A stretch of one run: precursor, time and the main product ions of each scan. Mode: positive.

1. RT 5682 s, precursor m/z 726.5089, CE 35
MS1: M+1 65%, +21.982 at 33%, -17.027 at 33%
709.0805 | 90
707.4169 | 27
683.4921 | 19
677.3702 | 17
667.7681 | 18
659.1680 | 32
652.9589 | 26
641.5264 | 29
638.5006 | 32
597.5661 | 100
559.6564 | 14
507.5165 | 19
467.2926 | 20
422.3216 | 19
410.3171 | 16
394.3159 | 14
375.3868 | 15
263.2445 | 14

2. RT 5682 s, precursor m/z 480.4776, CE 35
463.2852 | 47
462.4005 | 100
446.0469 | 15
444.2877 | 32
423.3392 | 17
422.3267 | 28
420.2600 | 30
393.1616 | 15
391.8694 | 17
390.3660 | 23
382.3501 | 15
374.4139 | 41
365.0542 | 13
335.1027 | 26
334.0086 | 17
292.3526 | 15
253.2743 | 16
179.0561 | 22

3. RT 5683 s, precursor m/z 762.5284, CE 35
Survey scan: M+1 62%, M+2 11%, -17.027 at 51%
744.5764 | 100
727.6203 | 17
726.5300 | 33
661.9739 | 21
660.4659 | 18
644.2846 | 20
627.1526 | 18
617.4319 | 19
616.3745 | 18
574.7669 | 16
574.1385 | 17
560.6910 | 47
483.9792 | 25
465.5529 | 41
446.4183 | 24
408.1495 | 20
377.0021 | 25
271.1030 | 17

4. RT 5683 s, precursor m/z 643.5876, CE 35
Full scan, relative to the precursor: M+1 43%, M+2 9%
627.5740 | 55
626.7629 | 54
625.9199 | 100
613.6190 | 37
584.3006 | 63
572.9424 | 70
563.2203 | 37
552.8513 | 52
528.4503 | 28
517.3766 | 45
493.7683 | 40
484.4097 | 30
439.4402 | 56
436.3875 | 38
395.2728 | 50
292.3237 | 29
267.9715 | 43
183.1001 | 31

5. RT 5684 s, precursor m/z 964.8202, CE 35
946.5747 | 75
935.9601 | 100
920.6512 | 58
890.4207 | 35
876.9595 | 40
762.6141 | 48
746.6107 | 61
738.6724 | 48
663.2205 | 81
632.4144 | 71
619.0734 | 92
585.7688 | 51
553.9357 | 34
435.1414 | 31
379.4440 | 64

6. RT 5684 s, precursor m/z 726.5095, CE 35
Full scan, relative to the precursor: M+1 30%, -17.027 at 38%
709.3188 | 71
708.3924 | 100
691.4385 | 22
673.3941 | 37
666.3955 | 28
651.7311 | 29
647.5927 | 23
641.2652 | 19
636.4738 | 16
609.8840 | 27
597.4843 | 92
594.3076 | 39
543.5605 | 23
508.5836 | 62
479.3069 | 16
319.2689 | 31
303.0139 | 20
251.2054 | 25

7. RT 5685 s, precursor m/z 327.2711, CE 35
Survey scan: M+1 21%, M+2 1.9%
310.1395 | 100
297.1395 | 5
292.2429 | 4
282.3419 | 5
228.1320 | 5

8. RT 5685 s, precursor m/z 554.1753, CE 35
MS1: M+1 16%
536.2184 | 53
535.3331 | 100
519.0571 | 42
507.5817 | 29
494.3277 | 32
493.2445 | 100
491.3855 | 31
478.9448 | 25
475.3364 | 25
465.5338 | 20
423.2784 | 26
405.3665 | 27
395.3976 | 22
370.9744 | 42
368.3715 | 29
365.2220 | 34
321.2555 | 35
281.2535 | 21

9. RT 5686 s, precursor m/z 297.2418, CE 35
279.1464 | 100
261.1360 | 6
250.9879 | 5
239.1416 | 8
183.0679 | 23

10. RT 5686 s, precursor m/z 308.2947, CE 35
291.3199 | 100
290.1949 | 18
273.2821 | 52
266.1161 | 4
212.1777 | 6
184.1299 | 6
165.1480 | 5

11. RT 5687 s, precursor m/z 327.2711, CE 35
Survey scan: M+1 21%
310.1828 | 100
292.2815 | 6
250.2605 | 7
228.1650 | 5

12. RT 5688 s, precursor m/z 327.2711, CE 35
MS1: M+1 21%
311.2357 | 100
298.2538 | 5
297.1896 | 4
255.2185 | 16
253.0425 | 12
251.0269 | 15
215.1346 | 5
197.0094 | 4
187.0594 | 5
183.0609 | 4
174.8905 | 6
123.1621 | 5

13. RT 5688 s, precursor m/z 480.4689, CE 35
463.2733 | 41
462.2921 | 100
448.8160 | 12
445.0095 | 16
444.3950 | 8
439.0380 | 9
435.4298 | 10
423.0862 | 9
422.0334 | 18
421.2799 | 8
420.0370 | 24
418.8027 | 9
391.0114 | 10
378.2693 | 13
324.1086 | 8
290.0624 | 8
238.0542 | 9
236.2631 | 8

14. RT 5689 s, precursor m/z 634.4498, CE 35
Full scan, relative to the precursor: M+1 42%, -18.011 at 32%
617.2432 | 100
616.4694 | 25
598.3842 | 5
574.4529 | 5
572.7405 | 6
491.1880 | 5
335.1495 | 9
317.1375 | 5
291.2437 | 10
279.1385 | 6
247.0976 | 6
221.1402 | 4

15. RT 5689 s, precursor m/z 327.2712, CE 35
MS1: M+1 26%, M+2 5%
310.2110 | 100
228.1628 | 5

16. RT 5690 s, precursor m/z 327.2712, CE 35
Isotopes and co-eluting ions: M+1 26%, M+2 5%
311.1836 | 100
298.1776 | 5
283.1656 | 6
255.1797 | 15
252.9681 | 14
251.2755 | 10
185.0746 | 5
183.0511 | 9
174.9557 | 6

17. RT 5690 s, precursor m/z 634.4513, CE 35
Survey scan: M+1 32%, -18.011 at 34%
617.3461 | 100
616.6088 | 12
574.6497 | 5
554.3607 | 4
529.4176 | 5
476.3446 | 4
447.4572 | 8

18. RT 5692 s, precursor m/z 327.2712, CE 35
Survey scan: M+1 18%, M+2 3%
311.1710 | 100
298.3018 | 8
293.0357 | 4
283.1989 | 5
255.1447 | 17
252.8064 | 12
251.0285 | 10
215.2009 | 4
197.1015 | 5
174.8390 | 6
136.9354 | 6

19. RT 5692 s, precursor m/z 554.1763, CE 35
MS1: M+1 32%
536.3621 | 63
535.3338 | 100
523.4001 | 21
518.9625 | 21
512.2445 | 20
493.2410 | 53
479.0811 | 27
474.8216 | 20
466.2932 | 21
464.9446 | 25
449.4760 | 32
423.2385 | 31
421.3059 | 17
385.1871 | 20
382.8073 | 29
363.1133 | 20
321.2722 | 22
307.1204 | 17

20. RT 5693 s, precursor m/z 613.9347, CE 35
596.6626 | 22
595.5259 | 100
579.2233 | 24
578.2181 | 21
577.2842 | 39
553.3818 | 39
540.3234 | 22
539.0776 | 32
481.2557 | 35
455.4354 | 23
425.0175 | 29
381.2341 | 24
367.1201 | 35
339.2290 | 29
323.1940 | 25
295.3660 | 29
291.2336 | 21
237.2936 | 21

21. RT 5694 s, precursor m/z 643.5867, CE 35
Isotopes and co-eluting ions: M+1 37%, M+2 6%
625.5687 | 100
608.1973 | 22
607.2109 | 11
583.3031 | 28
569.4742 | 30
555.4193 | 27
537.1783 | 18
529.1187 | 9
521.3840 | 17
513.2029 | 11
475.2737 | 11
430.3832 | 10
377.1377 | 12
355.0768 | 10
325.3451 | 14
295.3409 | 13
253.1591 | 12
251.1498 | 23

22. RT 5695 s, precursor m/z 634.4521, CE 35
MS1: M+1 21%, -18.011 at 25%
617.3259 | 100
616.6461 | 21
599.0160 | 4
335.1905 | 8

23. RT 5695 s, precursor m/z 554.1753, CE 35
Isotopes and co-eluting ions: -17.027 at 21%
545.4135 | 32
536.3881 | 64
535.3030 | 100
519.2632 | 25
495.7666 | 28
493.2958 | 90
491.3785 | 27
478.8817 | 52
475.2670 | 47
466.3348 | 40
379.2822 | 26
365.3472 | 50
349.2116 | 34
341.4086 | 32
335.2732 | 42
321.3211 | 30
312.9850 | 28
281.3026 | 25

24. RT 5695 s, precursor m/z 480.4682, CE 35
463.2922 | 67
462.3346 | 100
445.5036 | 23
444.7946 | 27
434.4721 | 56
422.2775 | 33
421.2555 | 46
404.2799 | 35
380.4234 | 29
353.1698 | 22
348.3349 | 22
346.3777 | 20
333.2090 | 19
321.9942 | 18
309.1888 | 25
293.2421 | 21
283.1310 | 36
281.1581 | 22

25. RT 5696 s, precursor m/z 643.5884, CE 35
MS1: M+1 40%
625.3593 | 100
606.8829 | 13
585.7764 | 24
581.1807 | 11
579.3701 | 15
570.1639 | 12
555.4304 | 23
527.1415 | 13
469.4349 | 20
411.1805 | 12
371.0811 | 14
359.0121 | 17
357.3197 | 21
353.9978 | 15
345.3494 | 11
325.1971 | 19
307.2139 | 11
269.0039 | 16

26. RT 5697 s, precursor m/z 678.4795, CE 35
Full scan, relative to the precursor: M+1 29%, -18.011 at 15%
661.3619 | 100
660.7615 | 18
617.4161 | 4
534.9081 | 5
291.2838 | 7

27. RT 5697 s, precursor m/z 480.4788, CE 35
466.3657 | 8
463.4131 | 16
462.2964 | 100
459.4190 | 11
453.1379 | 10
444.8753 | 43
423.3407 | 22
421.3085 | 37
406.4079 | 10
358.8551 | 22
353.8755 | 10
350.3430 | 10
338.2089 | 26
321.8354 | 17
309.0887 | 14
297.3466 | 9
290.9349 | 10
277.0049 | 12

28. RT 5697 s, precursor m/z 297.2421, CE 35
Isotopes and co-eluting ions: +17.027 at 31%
279.1308 | 100
251.2058 | 5
239.0768 | 8
183.0439 | 16

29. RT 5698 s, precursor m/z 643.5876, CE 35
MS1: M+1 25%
626.6024 | 62
625.6260 | 61
607.1613 | 28
600.8624 | 28
585.5496 | 49
583.6199 | 100
555.2887 | 62
549.0884 | 28
479.7457 | 34
471.3417 | 28
455.0239 | 25
438.3505 | 32
397.0771 | 29
351.3999 | 27
335.3113 | 25
333.3785 | 41
297.2424 | 39
295.0632 | 25

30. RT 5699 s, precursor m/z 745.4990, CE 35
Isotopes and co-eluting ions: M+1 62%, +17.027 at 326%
727.3021 | 100
685.4318 | 73
615.3848 | 15
605.4860 | 17
601.1606 | 19
597.3879 | 14
583.0412 | 15
573.4826 | 51
543.4927 | 17
497.4216 | 18
477.2475 | 15
473.4212 | 15
462.5621 | 15
455.5064 | 16
407.1202 | 19
342.0695 | 21
327.0501 | 23
269.2312 | 15

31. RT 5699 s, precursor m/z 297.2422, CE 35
280.9665 | 4
280.1797 | 7
279.0984 | 100
243.2653 | 5
239.2524 | 7
183.0796 | 19

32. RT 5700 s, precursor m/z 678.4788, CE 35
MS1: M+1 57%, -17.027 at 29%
661.3354 | 100
660.7267 | 27
659.8279 | 6
618.5519 | 8
617.1678 | 9
410.6655 | 5
367.0707 | 5

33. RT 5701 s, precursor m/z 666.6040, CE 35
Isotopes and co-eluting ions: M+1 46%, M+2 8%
657.6282 | 44
649.0861 | 46
648.2817 | 100
630.7545 | 38
629.9752 | 28
620.5320 | 25
609.3269 | 38
606.8052 | 46
599.1203 | 26
592.4815 | 42
543.8864 | 36
534.0850 | 31
465.3531 | 28
452.9731 | 26
439.2375 | 24
420.1381 | 23
318.3592 | 22
311.3384 | 31

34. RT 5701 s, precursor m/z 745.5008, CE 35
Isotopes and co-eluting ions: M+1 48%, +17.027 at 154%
728.6031 | 55
727.2123 | 38
709.7215 | 46
692.5733 | 43
685.5618 | 100
638.9543 | 58
633.4266 | 32
620.9666 | 37
615.4407 | 35
613.6815 | 44
605.2017 | 27
601.3873 | 33
599.9531 | 39
411.7064 | 43
363.4250 | 34
324.9578 | 34
321.3334 | 40
269.2915 | 51

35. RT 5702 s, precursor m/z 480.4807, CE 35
463.3029 | 99
462.2173 | 100
445.3783 | 29
444.7550 | 21
434.2924 | 33
423.3226 | 38
422.3539 | 27
421.3360 | 29
419.2427 | 25
418.1612 | 23
406.3295 | 40
393.3216 | 47
391.2717 | 51
379.0693 | 24
349.2184 | 20
336.7635 | 29
281.0785 | 31
198.8112 | 24

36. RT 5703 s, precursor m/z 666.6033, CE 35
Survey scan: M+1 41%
649.1221 | 23
648.2922 | 100
620.4800 | 19
617.6616 | 22
606.4438 | 17
604.3127 | 20
592.3314 | 61
579.6540 | 25
578.4641 | 30
552.3747 | 16
536.1523 | 24
477.0367 | 50
434.3967 | 24
410.2205 | 19
379.0418 | 19
319.2194 | 26
313.0513 | 16
311.2346 | 39

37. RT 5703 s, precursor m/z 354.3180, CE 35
336.2595 | 100
331.0806 | 38
313.1681 | 75
295.1998 | 7

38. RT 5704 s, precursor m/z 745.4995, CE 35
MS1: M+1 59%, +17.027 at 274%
727.4394 | 100
709.7170 | 45
685.4885 | 35
657.4804 | 34
645.1443 | 32
643.3237 | 26
641.1856 | 24
635.1534 | 45
631.6199 | 28
629.2261 | 39
613.3917 | 35
573.4211 | 44
533.4514 | 28
529.7234 | 35
431.4673 | 42
409.2294 | 27
393.2496 | 29
253.2443 | 43

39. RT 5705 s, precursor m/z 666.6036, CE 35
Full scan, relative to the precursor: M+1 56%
649.4217 | 45
648.5558 | 100
634.6397 | 32
630.8533 | 48
609.2953 | 28
607.6588 | 37
606.6652 | 20
603.5461 | 22
578.5867 | 24
548.5707 | 16
540.6446 | 19
520.6172 | 14
467.3944 | 12
420.2023 | 13
406.3190 | 20
373.3506 | 15
372.6755 | 16
311.3461 | 43

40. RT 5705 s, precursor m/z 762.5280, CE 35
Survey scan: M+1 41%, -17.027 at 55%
743.9767 | 45
728.6369 | 35
720.2745 | 37
718.4271 | 100
703.5320 | 26
702.6208 | 30
694.7415 | 39
688.1949 | 61
660.4622 | 27
645.6355 | 26
558.4598 | 25
554.4992 | 52
530.7375 | 34
501.2388 | 48
477.2362 | 32
457.5097 | 45
438.2932 | 25
296.2014 | 37

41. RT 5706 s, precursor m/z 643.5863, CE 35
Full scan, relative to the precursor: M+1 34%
627.5574 | 27
626.6292 | 100
613.1935 | 13
608.9952 | 26
597.5855 | 12
595.3864 | 21
578.9445 | 16
556.3561 | 14
537.3122 | 17
496.1713 | 18
488.5544 | 14
446.9159 | 12
443.8430 | 12
442.0299 | 13
391.3331 | 15
356.0738 | 12
354.6800 | 16
348.0568 | 17

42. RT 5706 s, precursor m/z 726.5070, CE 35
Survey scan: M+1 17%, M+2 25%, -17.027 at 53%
709.3491 | 48
708.5776 | 74
707.3903 | 31
695.5737 | 55
673.3309 | 41
668.3173 | 31
666.5220 | 43
652.4323 | 25
638.4057 | 20
597.6318 | 100
596.3165 | 40
533.7297 | 26
484.2275 | 21
450.4485 | 34
421.1320 | 22
411.0288 | 31
393.1414 | 22
350.3826 | 19

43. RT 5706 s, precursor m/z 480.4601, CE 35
463.1970 | 100
462.2033 | 47
451.3235 | 14
445.1376 | 11
437.4362 | 14
434.4714 | 18
423.0950 | 36
422.3878 | 18
421.3920 | 10
419.2458 | 12
406.3082 | 11
391.1805 | 13
380.3063 | 15
362.3312 | 21
350.0184 | 11
336.1830 | 16
251.0737 | 18
243.2848 | 11

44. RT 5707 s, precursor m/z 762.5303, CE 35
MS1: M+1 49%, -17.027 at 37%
745.5908 | 92
744.3821 | 100
702.3135 | 91
700.6307 | 26
639.3347 | 32
632.2916 | 74
620.5844 | 57
618.5641 | 34
593.0982 | 48
588.0989 | 30
550.4579 | 30
532.5087 | 58
507.3540 | 31
480.5817 | 45
457.4572 | 33
405.0837 | 36
332.1734 | 37
263.1081 | 30

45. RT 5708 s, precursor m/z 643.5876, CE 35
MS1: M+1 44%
627.2590 | 44
626.4235 | 100
624.1234 | 14
612.4641 | 16
608.1367 | 24
598.0528 | 23
586.4572 | 38
585.5459 | 23
517.4282 | 14
514.5138 | 13
513.6691 | 13
511.7974 | 12
489.4991 | 34
459.3976 | 14
387.1157 | 17
349.2919 | 12
337.1573 | 31
307.1901 | 19

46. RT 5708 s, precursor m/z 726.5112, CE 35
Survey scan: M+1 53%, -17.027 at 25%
709.1163 | 35
708.3568 | 42
691.2513 | 24
690.1385 | 32
663.2684 | 20
652.2995 | 15
645.5252 | 20
639.2033 | 15
597.4477 | 100
550.3680 | 20
512.2321 | 22
443.2574 | 15
438.4805 | 16
429.4525 | 28
423.4771 | 18
375.7314 | 22
333.1538 | 16
275.2371 | 19

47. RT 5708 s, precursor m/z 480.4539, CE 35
463.3294 | 100
462.5257 | 77
449.3612 | 20
444.6799 | 41
439.0274 | 36
434.3728 | 17
422.1816 | 17
421.3364 | 19
420.2720 | 80
406.2221 | 18
393.4331 | 24
392.2028 | 19
380.4700 | 21
376.3858 | 18
353.1701 | 26
350.1217 | 20
322.0532 | 20
175.1707 | 22

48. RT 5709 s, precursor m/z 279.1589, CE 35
261.2476 | 77
250.2960 | 18
243.0860 | 16
234.9522 | 13
221.2141 | 28
219.0276 | 21
204.8480 | 100
193.1938 | 8
164.1608 | 8
153.0648 | 9
148.9582 | 39
147.1521 | 10
135.0689 | 9
124.0539 | 16
109.8624 | 13
108.9448 | 9
94.8991 | 23
80.9856 | 10

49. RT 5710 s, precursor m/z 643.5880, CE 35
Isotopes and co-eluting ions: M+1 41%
627.3113 | 47
626.5464 | 100
608.4260 | 58
600.2490 | 30
594.9987 | 43
590.7543 | 24
549.4051 | 45
548.1855 | 29
545.0255 | 52
530.2957 | 43
419.4005 | 52
369.3251 | 31
356.8813 | 25
351.0817 | 28
309.9514 | 32
305.3001 | 22
290.9031 | 35
289.2025 | 23

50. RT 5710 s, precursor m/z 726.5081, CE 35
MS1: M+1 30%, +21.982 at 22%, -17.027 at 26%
709.1821 | 28
708.5510 | 100
707.6440 | 18
695.3177 | 91
691.1191 | 24
673.4926 | 72
657.5893 | 45
655.4169 | 16
649.1359 | 27
597.5768 | 92
594.7500 | 27
536.4063 | 16
524.1256 | 15
472.8545 | 15
381.0771 | 16
333.3734 | 18
313.1462 | 20
264.8611 | 16

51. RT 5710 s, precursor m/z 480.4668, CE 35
463.3026 | 22
462.3518 | 100
445.2150 | 15
434.3309 | 24
423.3734 | 15
422.2607 | 17
421.2039 | 38
420.1387 | 16
418.4771 | 13
406.3629 | 16
403.1810 | 13
396.3741 | 12
385.3512 | 19
365.3550 | 16
339.1650 | 20
308.9111 | 14
295.9866 | 15
220.8591 | 22

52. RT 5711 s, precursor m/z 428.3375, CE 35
411.0910 | 39
410.2749 | 100
405.9235 | 11
396.9095 | 19
393.1098 | 10
386.7885 | 10
383.4067 | 20
382.2097 | 21
378.9302 | 21
365.2749 | 7
340.0173 | 9
336.3901 | 13
301.2197 | 17
296.0773 | 9
267.2132 | 9
246.0795 | 10
195.2199 | 11
157.9981 | 6

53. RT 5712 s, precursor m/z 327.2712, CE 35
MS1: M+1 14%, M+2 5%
310.2055 | 100
282.2206 | 6
250.3004 | 9
228.2625 | 7
214.0796 | 6
128.9609 | 4

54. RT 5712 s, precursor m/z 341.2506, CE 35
323.2546 | 100
313.3644 | 4
305.1944 | 8
295.3219 | 5
247.2929 | 4
180.9868 | 5
173.0189 | 10
164.9896 | 5
143.0197 | 7
123.0176 | 4
121.0659 | 4

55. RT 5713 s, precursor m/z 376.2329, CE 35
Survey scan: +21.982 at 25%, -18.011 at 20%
359.1503 | 25
358.3802 | 100
355.3326 | 15
345.0769 | 14
331.1957 | 17
313.1674 | 13
295.0824 | 8
271.0523 | 10
268.8660 | 7
221.1490 | 11
217.1331 | 7
214.8671 | 11
209.2556 | 8
196.9433 | 7
176.9981 | 8
155.0064 | 9
152.9338 | 7
124.8338 | 12

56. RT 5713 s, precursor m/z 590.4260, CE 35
573.2932 | 100
572.6902 | 49
555.2802 | 8
529.3513 | 6
447.0482 | 5
291.1146 | 9

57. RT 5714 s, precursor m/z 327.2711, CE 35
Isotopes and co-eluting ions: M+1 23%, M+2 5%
310.1055 | 100
292.3127 | 4
282.2996 | 4
250.2286 | 6
214.0555 | 5

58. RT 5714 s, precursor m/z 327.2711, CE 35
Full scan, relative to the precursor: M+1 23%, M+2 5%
311.2518 | 100
298.1078 | 13
297.1530 | 5
293.1571 | 10
255.0298 | 24
252.9254 | 11
250.8428 | 11
249.1640 | 7
215.1586 | 7
197.1312 | 8
183.1223 | 6
181.0838 | 7
137.0132 | 9
122.9225 | 7

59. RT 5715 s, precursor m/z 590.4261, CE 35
573.3499 | 100
572.7023 | 48
502.4987 | 8
447.0831 | 6
291.1514 | 8

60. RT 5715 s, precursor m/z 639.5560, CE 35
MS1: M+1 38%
622.3659 | 9
621.4182 | 100
611.5730 | 14
593.2886 | 10
579.2429 | 22
553.5574 | 7
523.4346 | 9
513.3348 | 9
491.2582 | 7
451.2595 | 7
407.4532 | 7
406.7086 | 15
404.4221 | 9
389.2380 | 42
371.3544 | 10
345.0362 | 6
323.0844 | 7
263.1469 | 7

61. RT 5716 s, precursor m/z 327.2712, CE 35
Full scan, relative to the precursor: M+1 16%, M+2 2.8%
312.1727 | 5
311.1553 | 100
298.1163 | 5
297.2292 | 6
283.1981 | 8
255.1519 | 18
252.9639 | 15
250.8444 | 12
197.1256 | 5
182.9679 | 6
181.0959 | 6
174.8546 | 6

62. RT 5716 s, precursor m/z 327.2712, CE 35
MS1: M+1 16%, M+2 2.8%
310.2561 | 100
309.2986 | 6
297.1689 | 5
292.2606 | 6
250.2780 | 6

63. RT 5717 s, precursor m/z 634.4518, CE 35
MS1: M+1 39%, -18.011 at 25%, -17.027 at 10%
617.3708 | 100
616.5995 | 33
599.1436 | 5
576.2258 | 6
574.5330 | 5
529.2392 | 5
491.4036 | 8
335.1474 | 5
291.3047 | 10
255.1323 | 5

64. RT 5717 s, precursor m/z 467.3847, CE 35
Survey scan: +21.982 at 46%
449.2704 | 100
431.3491 | 16
421.4134 | 14
409.2432 | 30
407.2397 | 53
393.2633 | 36
369.1166 | 12
365.3100 | 13
349.2127 | 11
337.0498 | 24
335.3152 | 19
323.2110 | 30
303.2140 | 11
295.1851 | 14
291.3350 | 11
264.9538 | 14
263.1106 | 14
239.2668 | 24

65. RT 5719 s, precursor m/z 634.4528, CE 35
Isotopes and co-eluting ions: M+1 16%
617.2383 | 100
616.0978 | 12
574.5884 | 6
334.9901 | 8
323.2609 | 4
291.2816 | 12

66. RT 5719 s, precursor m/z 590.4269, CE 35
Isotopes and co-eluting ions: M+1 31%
573.3697 | 100
572.4100 | 11
530.2738 | 6
291.1396 | 7

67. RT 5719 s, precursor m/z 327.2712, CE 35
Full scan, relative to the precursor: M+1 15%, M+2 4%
312.1819 | 5
311.3034 | 100
310.6997 | 12
301.2581 | 9
298.0805 | 7
297.2172 | 12
293.2437 | 7
283.3046 | 6
255.1917 | 11
252.9325 | 13
250.9119 | 10
229.1594 | 5
183.1111 | 9
136.9428 | 4
130.9963 | 5

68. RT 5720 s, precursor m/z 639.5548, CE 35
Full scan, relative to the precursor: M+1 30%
622.3989 | 19
621.5019 | 100
611.8083 | 30
582.9525 | 10
579.2247 | 35
565.4613 | 23
553.3215 | 12
551.3505 | 24
521.2509 | 12
491.5950 | 18
407.0298 | 19
389.4312 | 32
388.6995 | 14
387.1003 | 17
377.4632 | 11
371.2764 | 24
291.1934 | 15
283.3513 | 12

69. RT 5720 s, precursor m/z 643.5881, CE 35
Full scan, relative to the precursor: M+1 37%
626.1192 | 29
625.2074 | 100
608.1118 | 17
607.2289 | 15
599.5349 | 17
585.5873 | 13
557.6366 | 15
555.4897 | 31
550.6476 | 16
513.3055 | 19
495.5493 | 15
439.4504 | 12
419.1441 | 16
405.0037 | 14
399.1279 | 17
381.2989 | 20
364.3441 | 21
333.2441 | 12

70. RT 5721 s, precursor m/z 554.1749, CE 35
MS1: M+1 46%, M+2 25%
537.1790 | 36
536.3650 | 82
535.2683 | 100
517.5164 | 35
508.0512 | 24
505.0446 | 36
493.5815 | 52
479.7045 | 36
474.7938 | 24
451.2982 | 23
439.0699 | 31
407.7219 | 27
401.4400 | 22
381.1182 | 28
379.2567 | 21
321.1750 | 32
295.2362 | 24
267.0148 | 37

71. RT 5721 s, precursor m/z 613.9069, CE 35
596.2933 | 69
595.3399 | 100
567.2498 | 18
555.3507 | 24
553.3740 | 25
539.2092 | 20
525.5741 | 47
511.3593 | 19
499.3607 | 18
453.0836 | 19
441.3754 | 43
425.2089 | 38
369.4236 | 25
349.4231 | 22
295.2642 | 22
279.0776 | 18
267.1836 | 30
177.1699 | 16

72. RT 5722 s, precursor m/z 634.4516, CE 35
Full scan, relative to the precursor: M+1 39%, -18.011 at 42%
617.2833 | 100
616.5423 | 29
598.3841 | 4
574.0831 | 6
572.5134 | 4
378.8096 | 5
291.3513 | 6

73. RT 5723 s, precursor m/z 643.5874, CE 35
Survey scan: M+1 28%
626.3631 | 41
625.3608 | 100
607.8521 | 45
585.6731 | 23
583.4191 | 38
580.6292 | 17
545.3998 | 20
538.4147 | 18
527.1697 | 19
513.1160 | 15
511.4102 | 27
499.1978 | 24
457.4256 | 16
409.1545 | 20
364.2776 | 21
351.3302 | 16
309.1817 | 27
251.2060 | 20

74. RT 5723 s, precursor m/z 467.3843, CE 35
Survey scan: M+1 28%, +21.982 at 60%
450.2907 | 13
449.3026 | 100
421.3785 | 21
409.3236 | 22
407.1897 | 40
393.2438 | 37
379.0167 | 23
367.3556 | 24
365.2197 | 14
363.1662 | 27
321.2380 | 15
307.1788 | 17
295.1867 | 30
279.2185 | 16
267.1693 | 24
263.3065 | 32
251.2489 | 33
236.1467 | 13

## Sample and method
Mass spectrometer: LTQ-FT (Thermo Fisher Scientific)
Sample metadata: a blank or control run
Dataset: LC-MS analysis of parsley
Repository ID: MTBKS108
